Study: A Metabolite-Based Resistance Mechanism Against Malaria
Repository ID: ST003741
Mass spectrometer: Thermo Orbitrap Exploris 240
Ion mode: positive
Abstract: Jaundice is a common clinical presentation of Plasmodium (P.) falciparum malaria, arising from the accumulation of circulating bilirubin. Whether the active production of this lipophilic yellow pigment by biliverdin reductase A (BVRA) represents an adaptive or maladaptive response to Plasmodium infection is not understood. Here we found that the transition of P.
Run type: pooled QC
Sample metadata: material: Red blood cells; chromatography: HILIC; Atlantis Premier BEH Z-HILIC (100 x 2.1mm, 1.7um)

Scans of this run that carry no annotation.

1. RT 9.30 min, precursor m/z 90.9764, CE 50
m/e = 51.365
Height = 10000

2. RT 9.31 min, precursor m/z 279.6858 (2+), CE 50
m/e = 60.081 67.054 70.065 84.081 120.080 128.107 130.635 138.091 151.556 166.086 183.149 206.152 240.169 266.182 279.686 306.218 334.214
Height = 927 542 1571 2590 1957 557 468 512 388 695 2059 5142 440 372 10000 1569 535

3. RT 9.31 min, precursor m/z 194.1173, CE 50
m/e = 58.065 107.049 135.044 194.117
Height = 2654 2708 10000 6406

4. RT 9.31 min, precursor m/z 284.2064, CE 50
m/e = 57.822 84.563 88.420 121.570 179.247
Height = 9937 8589 10000 9131 9419

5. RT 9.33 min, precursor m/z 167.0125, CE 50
m/e = 51.008 56.899 84.960 106.106
Height = 5676 5907 10000 6702

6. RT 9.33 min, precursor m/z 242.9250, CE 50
m/e = 59.017 139.224 146.278 148.393 204.033 225.567
Height = 9307 8027 8672 9800 10000 8066

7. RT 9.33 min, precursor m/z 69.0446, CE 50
m/e = 43.926 67.426 69.045
Height = 975 1130 10000

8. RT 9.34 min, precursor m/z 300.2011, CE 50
m/e = 55.115 65.625
Height = 10000 8477

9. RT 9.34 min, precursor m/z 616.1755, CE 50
m/e = 105.043 144.970 269.947 483.127 497.143 498.147 557.066 557.162 616.177
Height = 1343 1349 1421 1846 4998 8608 1461 8706 10000

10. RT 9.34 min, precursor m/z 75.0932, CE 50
m/e = 46.065 47.068 67.998
Height = 10000 9946 3142

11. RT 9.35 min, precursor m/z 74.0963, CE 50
m/e = 46.065 74.096
Height = 1072 10000

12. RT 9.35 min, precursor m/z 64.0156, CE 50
m/e = 47.773 52.526 52.584
Height = 9199 10000 8926

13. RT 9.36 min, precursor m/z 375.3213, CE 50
m/e = 62.068 122.173 186.298
Height = 7212 10000 7393

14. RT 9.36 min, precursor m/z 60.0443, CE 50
m/e = 42.034 43.018 60.044
Height = 208 3696 10000

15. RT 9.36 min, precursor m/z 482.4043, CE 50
m/e = 89.060 297.859 300.859
Height = 10000 8516 7524

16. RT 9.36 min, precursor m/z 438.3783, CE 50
m/e = 53.791 60.733 91.827 130.893
Height = 8745 9985 9858 10000

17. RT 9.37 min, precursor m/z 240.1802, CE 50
m/e = 89.059 194.751 237.491
Height = 10000 8872 7915

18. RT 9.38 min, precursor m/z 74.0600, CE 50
m/e = 46.065 74.060
Height = 10000 538

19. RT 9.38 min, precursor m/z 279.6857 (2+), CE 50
m/e = 60.081 67.054 70.065 81.350 84.081 85.401 91.752 97.959 98.078 120.081 128.107 130.065 138.091 143.985 153.613 166.086 182.655 183.149 195.149 197.146 206.152 206.653 218.024 240.171 241.154 261.159 266.184 279.686 281.729 306.217 354.239
Height = 683 788 1339 246 2759 203 234 280 277 2634 476 288 662 262 457 483 279 2654 494 399 4319 457 249 454 310 272 314 10000 240 1593 266

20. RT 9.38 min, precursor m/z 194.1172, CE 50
m/e = 58.065 104.060 107.049 135.044 194.117
Height = 2603 943 2864 10000 5693

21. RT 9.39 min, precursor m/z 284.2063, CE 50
m/e = 113.302 144.847 154.095 155.603 184.579
Height = 10000 9199 9497 9419 9517

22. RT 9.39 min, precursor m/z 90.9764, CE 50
m/e = 50.463 52.139 76.816 78.535
Height = 7896 9077 9785 10000

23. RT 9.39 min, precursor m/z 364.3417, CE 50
m/e = 50.530 77.187 79.835 95.117 169.939 178.321 227.030 235.388
Height = 7002 7251 6382 7764 10000 8760 7764 6309

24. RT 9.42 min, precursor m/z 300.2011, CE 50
m/e = 50.256 62.086 88.401 94.212 146.306 222.257
Height = 9077 8071 9023 8906 8457 10000

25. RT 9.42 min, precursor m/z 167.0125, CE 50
m/e = 84.960 86.082 101.960
Height = 10000 4517 5263

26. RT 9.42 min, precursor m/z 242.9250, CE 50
m/e = 51.037 65.664 94.752 129.629 220.562 228.423 230.447
Height = 6650 5483 6343 6392 6021 10000 8013

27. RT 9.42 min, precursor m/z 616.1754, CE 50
m/e = 213.834 497.146 498.152 557.164 616.173
Height = 1747 3809 8345 10000 9878

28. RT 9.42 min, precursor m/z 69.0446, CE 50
m/e = 45.591 69.045
Height = 1013 10000

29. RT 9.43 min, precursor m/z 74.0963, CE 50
m/e = 46.065 74.096
Height = 1118 10000

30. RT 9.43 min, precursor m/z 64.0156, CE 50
m/e = 42.648 44.326 54.764
Height = 9575 9688 10000

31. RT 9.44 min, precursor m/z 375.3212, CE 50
m/e = 81.049 90.920 198.167 205.995 243.903
Height = 9648 10000 9961 9302 9360

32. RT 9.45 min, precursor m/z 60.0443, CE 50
m/e = 42.034 43.018 60.044
Height = 235 3594 10000

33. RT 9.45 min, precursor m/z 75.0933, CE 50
m/e = 45.693 46.065 47.068 52.121 54.637 65.905 68.518
Height = 2292 7899 10000 2478 2298 2297 2404

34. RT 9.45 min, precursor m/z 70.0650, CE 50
m/e = 70.065
Height = 10000

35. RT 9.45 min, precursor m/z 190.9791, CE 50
m/e = 46.006 55.913 125.786 130.385 186.831
Height = 6309 7388 10000 6201 7256

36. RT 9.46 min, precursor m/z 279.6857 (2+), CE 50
m/e = 60.081 67.054 69.033 70.065 84.081 85.065 120.081 128.107 138.091 166.086 183.149 195.149 206.152 206.654 240.170 241.155 279.686 306.218
Height = 591 371 172 1326 2010 211 2068 329 389 231 2026 370 4221 403 416 436 10000 1412

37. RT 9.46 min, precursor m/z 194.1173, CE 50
m/e = 58.065 107.049 135.044 191.814 194.117
Height = 2961 2092 10000 620 6240

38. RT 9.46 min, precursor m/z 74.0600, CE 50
m/e = 46.065 74.060
Height = 10000 676

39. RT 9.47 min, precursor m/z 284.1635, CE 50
m/e = 89.018 131.118 143.836 177.038 239.106
Height = 3342 3052 3032 2932 10000

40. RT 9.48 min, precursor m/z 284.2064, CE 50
m/e = 93.940 239.106 239.132 240.110 247.737
Height = 1567 10000 1744 1964 1708
